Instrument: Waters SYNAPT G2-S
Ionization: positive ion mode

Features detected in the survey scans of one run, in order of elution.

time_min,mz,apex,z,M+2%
10.45,834.755,3.7e2,-,-
10.45,823.755,3.5e2,-,-
10.45,841.675,3.1e2,-,-
10.47,1002.729,1.1e3,1,21
10.47,483.378,7.9e2,-,-
10.47,855.679,3.9e2,-,-
10.47,379.194,3.5e2,-,-
10.47,698.596,3.4e2,-,-
10.49,905.691,1.1e3,1,-
10.49,871.704,4.9e2,-,-
10.49,565.564,4.8e2,1,-
10.49,439.193,4.6e2,-,-
10.49,549.488,3.6e2,-,-
10.49,921.729,3.1e2,-,-
10.51,860.665,2.5e3,1,-
10.51,958.701,2.3e3,1,-
10.51,565.386,1.4e3,-,-
10.51,822.758,1.0e3,-,-
10.51,829.660,8.1e2,1,-
10.51,841.665,6.5e2,1,-
10.51,538.357,6.3e2,-,-
10.51,811.756,4.8e2,-,-
10.51,714.588,4.5e2,-,-
10.51,923.742,4.5e2,-,-
10.51,820.658,4.5e2,-,-
10.51,794.720,4.2e2,-,-
10.51,795.723,4.2e2,-,-
10.51,815.709,4.1e2,-,-
10.51,799.679,3.8e2,-,-
10.51,719.530,3.3e2,-,-
10.51,731.578,3.3e2,-,-
10.51,459.283,3.1e2,-,-
10.53,914.678,4.2e3,1,21
10.53,447.405,1.1e3,-,-
10.53,817.662,1.0e3,-,-
10.53,705.513,6.1e2,-,-
10.53,818.603,5.4e2,-,-
10.53,603.528,4.0e2,1,-
10.53,920.704,3.7e2,-,-
10.53,810.764,3.2e2,-,-
10.53,187.126,3.0e2,-,-
10.55,610.183,3.7e3,1,44
10.55,816.641,2.3e3,1,-
10.55,959.717,5.7e2,-,-
10.55,869.688,4.2e2,-,-
10.55,935.600,4.1e2,-,-
10.55,775.622,3.4e2,-,-
10.57,772.615,1.7e3,-,-
10.57,860.609,8.9e2,-,-
10.57,682.509,6.2e2,-,-
10.57,613.180,5.9e2,1,-
10.57,355.069,4.2e2,-,-
10.57,187.145,3.7e2,-,-
10.57,250.178,3.7e2,-,-
10.57,638.569,3.5e2,-,-
10.57,795.608,3.2e2,-,-
10.57,512.380,3.2e2,-,-
10.58,770.562,4.9e2,-,-
10.58,898.763,3.1e2,-,-
10.60,870.650,6.2e3,1,14
10.60,705.502,8.0e2,1,-
10.60,719.524,6.8e2,-,-
10.60,703.546,4.6e2,-,-
10.60,445.259,4.5e2,-,-
10.60,892.586,4.5e2,-,-
10.60,618.569,4.3e2,-,-
10.60,814.590,3.8e2,-,-
10.60,526.435,3.4e2,-,-
10.60,700.521,3.4e2,-,-
10.60,701.530,3.3e2,-,-
10.60,875.605,3.2e2,-,-
10.60,851.786,3.1e2,-,-
10.62,684.569,6.4e2,-,-
10.62,733.534,4.0e2,1,-
10.62,832.580,3.9e2,-,-
10.62,731.524,3.1e2,-,-
10.63,640.536,1.5e3,-,-
10.63,471.286,8.0e2,-,-
10.63,385.272,5.9e2,-,-
10.63,556.398,5.3e2,-,-
10.63,813.694,4.2e2,-,-
10.63,855.735,3.6e2,-,-
10.63,618.561,3.2e2,-,-
10.63,849.770,3.0e2,-,-
10.63,846.708,3.0e2,-,-
10.65,963.710,2.2e3,-,-
10.65,847.553,1.1e3,1,-
10.65,884.542,6.0e2,-,-
10.65,215.126,4.4e2,-,-
10.65,831.576,4.2e2,-,-
10.65,829.640,3.5e2,-,-
10.67,512.323,5.3e2,-,-
10.67,689.530,5.1e2,-,-
10.67,388.395,4.2e2,-,-
10.67,911.659,4.0e2,-,-
10.67,733.512,3.7e2,-,-
10.69,843.694,7.7e2,-,-
10.69,393.241,5.1e2,-,-
10.69,533.314,5.0e2,-,-
10.69,675.513,4.4e2,-,-
10.69,788.556,4.2e2,-,-
10.69,473.302,3.9e2,-,-
10.69,720.524,3.8e2,-,-
10.69,921.720,3.6e2,-,-
10.69,509.461,3.3e2,-,-
10.69,849.506,3.2e2,-,-
10.69,704.545,3.1e2,-,-
10.70,635.488,2.4e3,2,-
10.70,455.313,8.2e2,-,-
10.70,842.710,3.5e2,-,-
10.70,787.558,3.5e2,-,-
10.70,794.604,3.3e2,-,-
10.70,769.595,3.0e2,-,-
10.70,724.608,2.9e2,-,-
10.72,803.529,1.5e3,1,28
10.72,743.525,1.2e3,1,30
10.72,864.588,8.2e2,-,-
10.72,744.539,4.8e2,1,-
10.72,829.728,4.7e2,-,-
10.72,402.358,4.0e2,-,-
10.74,258.280,7.0e2,-,-
10.74,792.580,6.3e2,-,-
10.74,542.567,6.0e2,-,-
10.74,919.707,4.4e2,-,-
10.74,228.204,4.1e2,-,-
10.74,621.362,4.0e2,-,-
10.74,567.389,3.4e2,-,-
10.74,1008.793,3.2e2,-,-
10.74,603.538,3.1e2,-,-
10.74,583.403,3.1e2,-,-
10.74,768.586,3.0e2,-,-
10.74,337.105,3.0e2,-,-
10.75,738.571,7.2e3,1,12
10.75,759.502,1.8e3,1,19
10.75,818.668,4.8e2,-,-
10.75,550.340,4.0e2,-,-
10.75,803.660,4.0e2,-,-
10.75,813.636,3.9e2,-,-
10.75,896.715,3.5e2,-,-
10.75,481.473,3.5e2,-,-
10.75,659.416,2.9e2,-,-
10.78,694.545,4.9e3,-,-
10.78,699.500,1.5e3,-,-
10.78,688.484,1.3e3,1,-
10.78,355.285,9.5e2,-,-
10.78,831.683,9.5e2,-,-
10.78,928.686,8.1e2,-,-
10.78,844.694,7.0e2,-,-
10.78,814.581,6.9e2,1,-
10.78,782.720,6.6e2,1,-
10.78,810.751,6.4e2,-,-
10.78,789.632,6.2e2,1,-
10.78,601.433,5.4e2,-,-
10.78,829.673,5.1e2,1,-
10.78,834.751,5.1e2,-,-
10.78,696.554,4.8e2,-,-
10.78,797.742,4.7e2,-,-
10.78,876.805,4.6e2,-,-
10.78,775.620,4.4e2,-,-
10.78,799.675,4.4e2,-,-
10.78,815.638,4.0e2,-,-
10.78,856.682,3.8e2,-,-
10.78,899.779,3.8e2,-,-
10.78,802.645,3.8e2,-,-
10.78,570.457,3.6e2,-,-
10.78,816.710,3.3e2,-,-
10.78,607.472,3.3e2,-,-
10.78,368.424,3.2e2,-,-
10.78,727.544,3.1e2,-,-
10.78,867.678,3.0e2,-,-
10.80,845.696,9.0e2,-,-
10.80,691.489,5.0e2,-,-
10.80,379.194,4.0e2,-,-
10.80,837.772,3.3e2,-,-
10.82,552.633,4.7e2,-,-
10.82,900.802,4.0e2,-,-
10.82,692.494,4.0e2,-,-
10.82,354.285,3.5e2,-,-
10.82,733.544,3.4e2,-,-
10.83,227.201,2.3e3,-,-
10.83,715.476,2.0e3,1,-
10.83,695.548,1.8e3,-,-
10.83,677.438,1.0e3,-,-
10.83,843.679,1.0e3,-,-
10.83,716.473,5.2e2,-,-
10.83,719.516,4.6e2,-,-
10.83,656.505,4.6e2,-,-
10.83,537.490,4.0e2,-,-
10.83,914.682,3.8e2,-,-
10.83,776.613,3.7e2,-,-
10.83,922.728,3.3e2,-,-
10.83,820.655,3.3e2,-,-
10.83,393.236,3.3e2,-,-
10.85,650.521,1.3e3,1,-
10.85,884.666,1.2e3,-,-
10.85,671.450,1.2e3,1,-
10.85,661.462,9.3e2,-,-
10.85,920.729,5.0e2,-,-
10.85,897.719,3.5e2,-,-
10.85,761.569,3.0e2,-,-
